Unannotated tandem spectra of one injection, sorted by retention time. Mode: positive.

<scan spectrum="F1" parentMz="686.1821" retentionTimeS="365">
<masses>686.1805 355.0690 371.1009 281.0506 429.0879 223.0625 297.0835 266.9989 207.0330 669.1573</masses>
<heights>100 74 57 25 12 11 10 7 5 5</heights>
</scan>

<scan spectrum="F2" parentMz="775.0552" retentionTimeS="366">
<masses>775.0527 745.5508 744.5414 767.5335 502.3398 184.0704 766.5214 502.3229 583.4436 751.5714</masses>
<heights>100 12 10 7 7 7 6 5 4 4</heights>
</scan>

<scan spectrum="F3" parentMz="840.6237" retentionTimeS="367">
<masses>782.5689 840.6207 184.0726</masses>
<heights>100 28 10</heights>
</scan>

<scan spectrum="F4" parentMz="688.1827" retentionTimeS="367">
<masses>688.1756 357.0685 355.0686 373.1014 356.0689 371.1039 281.0515 372.1022 223.0612 431.0856</masses>
<heights>100 25 22 16 13 12 10 8 8 8</heights>
</scan>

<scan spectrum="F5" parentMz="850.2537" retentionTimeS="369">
<masses>850.2510 355.0702 371.1014 445.1207 815.2151 429.0887 281.0511 341.0175 503.1072 519.1384</masses>
<heights>100 52 44 27 25 22 13 13 9 6</heights>
</scan>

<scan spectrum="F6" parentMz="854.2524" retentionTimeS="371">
<masses>854.2468 819.2122 357.0680 373.0965 447.1153 355.0690 356.0714 431.0860 358.0695 371.1007</masses>
<heights>100 13 12 9 7 6 6 6 5 4</heights>
</scan>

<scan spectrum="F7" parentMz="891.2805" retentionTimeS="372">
<masses>891.2778 833.5931 832.5899 820.5752 614.5684 808.5823 59.0627 833.5527 807.5744 184.0723</masses>
<heights>100 29 10 7 6 6 6 5 4 4</heights>
</scan>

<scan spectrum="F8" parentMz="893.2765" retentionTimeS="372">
<masses>806.5739 893.2744 184.0739 806.5187 821.5897 59.0651 828.5392 822.5900 86.0958</masses>
<heights>100 43 12 5 5 5 2 2 1</heights>
</scan>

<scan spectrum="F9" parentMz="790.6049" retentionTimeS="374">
<masses>732.5524 184.0731 649.5181</masses>
<heights>100 31 8</heights>
</scan>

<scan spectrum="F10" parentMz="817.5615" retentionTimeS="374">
<masses>806.5677 184.0729 759.5714 769.4799 807.5643 645.4825 804.5441 805.5504 809.5897 810.5842</masses>
<heights>100 30 29 16 12 12 6 5 5 3</heights>
</scan>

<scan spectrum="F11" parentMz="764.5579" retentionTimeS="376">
<masses>623.5020 579.5335 184.0726 313.2719</masses>
<heights>100 35 11 1</heights>
</scan>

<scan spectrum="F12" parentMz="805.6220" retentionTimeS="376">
<masses>746.4795 622.4898 184.0730 621.4815 745.4784 782.5734 600.5010 146.9812</masses>
<heights>100 85 15 14 10 8 6 4</heights>
</scan>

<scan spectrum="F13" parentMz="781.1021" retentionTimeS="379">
<masses>597.4882 721.4796 184.0740 758.5715 722.4808 598.4860 575.5060 760.5823 759.5771 146.9826</masses>
<heights>100 96 81 73 71 47 30 23 16 15</heights>
</scan>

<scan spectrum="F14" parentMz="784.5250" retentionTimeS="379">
<masses>184.0738 185.0768 186.0782 782.0714 125.0003</masses>
<heights>100 42 17 7 4</heights>
</scan>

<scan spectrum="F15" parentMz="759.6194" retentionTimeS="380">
<masses>184.0728 185.0753 757.1540 125.0000 184.9621 497.3428 86.0976 184.8564 496.3390 576.5071</masses>
<heights>100 37 19 10 6 5 5 4 4 3</heights>
</scan>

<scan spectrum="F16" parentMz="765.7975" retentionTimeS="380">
<masses>624.5064 580.5367 623.5026 579.5355 184.0721</masses>
<heights>100 35 7 4 2</heights>
</scan>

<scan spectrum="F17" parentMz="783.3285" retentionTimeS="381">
<masses>184.0731 185.0762 781.0684 125.0000</masses>
<heights>100 19 6 4</heights>
</scan>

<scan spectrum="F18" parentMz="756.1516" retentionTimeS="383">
<masses>184.0735 185.0763 124.9985</masses>
<heights>100 3 3</heights>
</scan>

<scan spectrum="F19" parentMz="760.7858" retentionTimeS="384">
<masses>184.0725 185.0751 186.0770 758.1523 124.9995 86.0970 497.3446 498.3463 577.5099</masses>
<heights>100 59 35 16 7 3 2 2 2</heights>
</scan>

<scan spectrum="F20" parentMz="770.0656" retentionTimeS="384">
<masses>758.5680 580.5372 759.5729 184.0726 770.0601 721.4769 581.5417 597.4874 722.4834 579.5300</masses>
<heights>100 74 74 34 17 16 15 12 11 8</heights>
</scan>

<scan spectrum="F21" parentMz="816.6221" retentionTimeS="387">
<masses>758.5715 184.0732</masses>
<heights>100 15</heights>
</scan>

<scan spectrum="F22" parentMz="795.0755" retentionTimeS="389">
<masses>579.5330 778.5580 784.5862 184.0733 780.5533 781.5612 758.5644 782.5717 785.5941 783.5729</masses>
<heights>100 23 19 17 14 11 11 9 9 7</heights>
</scan>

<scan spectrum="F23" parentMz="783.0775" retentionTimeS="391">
<masses>184.0729 780.5552 758.5702 781.5526 759.5776 185.0767 124.9998 86.0969 780.0705</masses>
<heights>100 6 5 5 4 3 3 1 1</heights>
</scan>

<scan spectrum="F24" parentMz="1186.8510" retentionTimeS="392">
<masses>806.5698 1186.8397 807.5776 780.5486 784.5652 830.5525 784.6036 831.5864 808.5724 808.6019</masses>
<heights>100 94 40 37 32 30 27 27 23 21</heights>
</scan>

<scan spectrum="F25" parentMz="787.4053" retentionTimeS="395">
<masses>184.0731 185.0764 186.0775 784.5853 785.0842 772.5926</masses>
<heights>100 35 23 5 4 3</heights>
</scan>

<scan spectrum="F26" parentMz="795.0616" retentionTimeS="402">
<masses>184.0724 735.4909 185.0750 611.4957 795.0555 186.0773 736.5694 589.5256 125.0001 782.5674</masses>
<heights>100 23 20 19 13 8 6 5 4 4</heights>
</scan>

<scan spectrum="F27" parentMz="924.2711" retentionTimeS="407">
<masses>924.2710 429.0937 355.0692 371.1030 341.0174 889.2474 445.1134 519.1501 281.0519 445.1327</masses>
<heights>100 23 22 19 9 8 7 6 5 5</heights>
</scan>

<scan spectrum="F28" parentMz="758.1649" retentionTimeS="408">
<masses>184.0734 185.0769 125.0001 739.6111 756.1890</masses>
<heights>100 3 3 2 1</heights>
</scan>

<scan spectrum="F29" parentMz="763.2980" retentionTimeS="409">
<masses>184.0735 185.0767 186.0780 125.0005 761.1621 187.0805</masses>
<heights>100 35 21 3 3 2</heights>
</scan>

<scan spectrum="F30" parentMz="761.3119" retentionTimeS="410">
<masses>184.0731 185.0760 759.1648 124.9999 86.0973 496.3358 497.3470 758.1686 166.0628</masses>
<heights>100 23 7 6 3 2 1 1 1</heights>
</scan>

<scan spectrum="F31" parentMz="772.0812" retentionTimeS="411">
<masses>184.0724 760.5861 761.5938 772.0737 724.4992 185.0769 723.4863 599.4949 769.1494 600.5037</masses>
<heights>100 79 65 17 12 11 10 8 5 4</heights>
</scan>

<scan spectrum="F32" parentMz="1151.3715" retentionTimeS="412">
<masses>782.5673 760.5883 1151.3616 184.0728 723.5116 599.5114 761.5743 783.5869 780.5382 759.5709</masses>
<heights>100 97 53 8 7 6 3 3 2 2</heights>
</scan>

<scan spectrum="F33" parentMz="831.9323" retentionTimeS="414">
<masses>184.0730 649.5196 772.5643 810.5980 773.5111 648.5764 811.6024 185.0776 811.5726 773.6213</masses>
<heights>100 93 87 87 84 66 58 15 13 12</heights>
</scan>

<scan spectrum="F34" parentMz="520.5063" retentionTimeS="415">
<masses>264.2683 520.4997 502.4832 236.2385 282.2792 252.2777 184.0770 282.0580 256.2677 254.2439</masses>
<heights>100 95 23 20 19 16 9 4 4 2</heights>
</scan>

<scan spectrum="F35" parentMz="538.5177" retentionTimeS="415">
<masses>520.5098 264.2688 283.0493 538.5135 521.1415 281.0505 282.0486 505.1098 502.5013 417.0393</masses>
<heights>100 53 38 29 29 25 21 17 15 13</heights>
</scan>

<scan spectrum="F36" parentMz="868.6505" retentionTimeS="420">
<masses>810.6003 868.6499 184.0732</masses>
<heights>100 26 10</heights>
</scan>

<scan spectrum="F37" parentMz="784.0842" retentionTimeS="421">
<masses>184.0733 185.0759 125.0009 782.0865 781.5826 724.4887 86.0972 781.1064</masses>
<heights>100 5 3 2 2 1 1 1</heights>
</scan>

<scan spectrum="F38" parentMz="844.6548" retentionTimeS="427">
<masses>786.6013 844.6497 184.0729</masses>
<heights>100 27 10</heights>
</scan>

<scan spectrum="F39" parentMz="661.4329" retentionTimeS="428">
<masses>661.4373 605.3732 549.3139 493.2514 437.1820 264.2651</masses>
<heights>100 20 19 11 4 2</heights>
</scan>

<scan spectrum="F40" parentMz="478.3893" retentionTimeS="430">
<masses>88.1123 478.3923 337.2780 167.9978</masses>
<heights>100 95 8 2</heights>
</scan>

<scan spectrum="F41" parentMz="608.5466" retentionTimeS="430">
<masses>573.4888 337.2732 311.2564 591.5001 339.2930 263.2412 219.2094 245.2272 309.2387</masses>
<heights>100 45 36 20 2 2 1 1 1</heights>
</scan>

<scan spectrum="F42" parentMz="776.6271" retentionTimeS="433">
<masses>385.2741 392.2930 635.5413 508.2784 758.5477 184.0723 307.3000 294.3157 774.0769 466.3286</masses>
<heights>100 54 32 8 5 4 4 3 2 2</heights>
</scan>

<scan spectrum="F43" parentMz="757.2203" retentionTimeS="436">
<masses>184.0712 746.6256 615.5472 615.5927</masses>
<heights>100 34 28 5</heights>
</scan>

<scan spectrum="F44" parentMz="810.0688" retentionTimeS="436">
<masses>184.0728 807.6508 750.5468 807.6216 791.6777 759.6303 750.5112 626.5027 748.5521 185.0775</masses>
<heights>100 4 3 3 3 3 3 3 3 3</heights>
</scan>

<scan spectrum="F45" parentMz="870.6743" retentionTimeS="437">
<masses>812.6164 184.0724</masses>
<heights>100 10</heights>
</scan>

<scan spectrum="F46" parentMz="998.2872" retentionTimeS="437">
<masses>998.2851 371.0996 355.0686 429.0887 445.1202 963.2479 341.0175 503.1096 281.0505 519.1370</masses>
<heights>100 17 15 11 11 10 7 7 5 3</heights>
</scan>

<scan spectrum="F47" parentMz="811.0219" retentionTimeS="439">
<masses>184.0734 125.0002 185.0768</masses>
<heights>100 3 2</heights>
</scan>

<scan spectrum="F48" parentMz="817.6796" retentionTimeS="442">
<masses>817.6727 759.6290 184.0722 758.5342 758.5721 799.6698 811.6700 465.3430 758.6235 185.0770</masses>
<heights>100 28 15 2 2 2 1 1 1 1</heights>
</scan>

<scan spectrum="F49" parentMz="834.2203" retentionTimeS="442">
<masses>834.2171 371.1020 355.0694 650.5809 774.5731 445.1170 429.0904 281.0532 341.0174 775.5768</masses>
<heights>100 26 25 17 14 12 10 7 7 5</heights>
</scan>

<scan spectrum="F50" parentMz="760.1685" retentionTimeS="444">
<masses>184.0738 741.6272 125.0000 185.0772 757.2098 742.6243 166.0649</masses>
<heights>100 4 3 3 2 1 1</heights>
</scan>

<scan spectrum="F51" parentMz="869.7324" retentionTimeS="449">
<masses>811.6643 184.0728 810.6039 810.5560</masses>
<heights>100 12 2 1</heights>
</scan>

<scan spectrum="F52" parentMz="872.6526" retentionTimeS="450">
<masses>872.6518 814.6302 184.0724 789.6250 785.6467 813.5989 788.6198 869.8935</masses>
<heights>100 23 10 2 1 1 1 1</heights>
</scan>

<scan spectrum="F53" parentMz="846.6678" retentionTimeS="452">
<masses>788.6171 184.0732</masses>
<heights>100 12</heights>
</scan>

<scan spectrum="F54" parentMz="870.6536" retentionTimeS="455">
<masses>812.6193 811.5614 184.0729 687.5727 811.6649 665.5990 810.5869 687.5309 867.8633</masses>
<heights>100 45 10 7 2 2 2 2 2</heights>
</scan>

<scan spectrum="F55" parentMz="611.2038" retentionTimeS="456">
<masses>576.5102 575.5038 313.2740 337.2736 356.0701 314.2779 355.0707 338.2772 339.2901 311.2561</masses>
<heights>100 92 52 40 33 26 23 22 19 14</heights>
</scan>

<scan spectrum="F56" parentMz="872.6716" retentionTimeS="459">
<masses>814.6329 872.6587 184.0731 813.5704</masses>
<heights>100 87 12 2</heights>
</scan>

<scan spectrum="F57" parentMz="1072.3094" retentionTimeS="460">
<masses>1072.3097 355.0704 371.1017 1037.2723 445.1195 429.0896 503.1049 281.0504 341.0176 519.1396</masses>
<heights>100 16 15 13 11 11 6 4 4 2</heights>
</scan>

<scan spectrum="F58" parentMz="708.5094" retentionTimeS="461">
<masses>708.5117 663.4506 607.3910 551.3245 495.2639 667.2388 439.2149 551.3528 593.5203 429.2286</masses>
<heights>100 43 23 8 8 6 4 3 1 1</heights>
</scan>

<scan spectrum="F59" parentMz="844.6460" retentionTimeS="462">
<masses>786.5963 785.5392 184.0721 661.5458 788.6106 784.5734 841.9149</masses>
<heights>100 43 10 8 7 2 2</heights>
</scan>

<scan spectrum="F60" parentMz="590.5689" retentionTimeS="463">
<masses>590.5718 195.1232 133.0842 291.2417 308.3011 326.3031 89.0596 447.2688 391.3377 151.0891</masses>
<heights>100 20 3 3 3 2 2 2 2 2</heights>
</scan>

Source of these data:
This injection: method: positive mode QTOF; run type: pooled QC
Project: Metabolomics Workbench ST000677 - GNPS - Nonalcoholic steatohepatitis (NASH) changes with S.Q. Leptin administrations
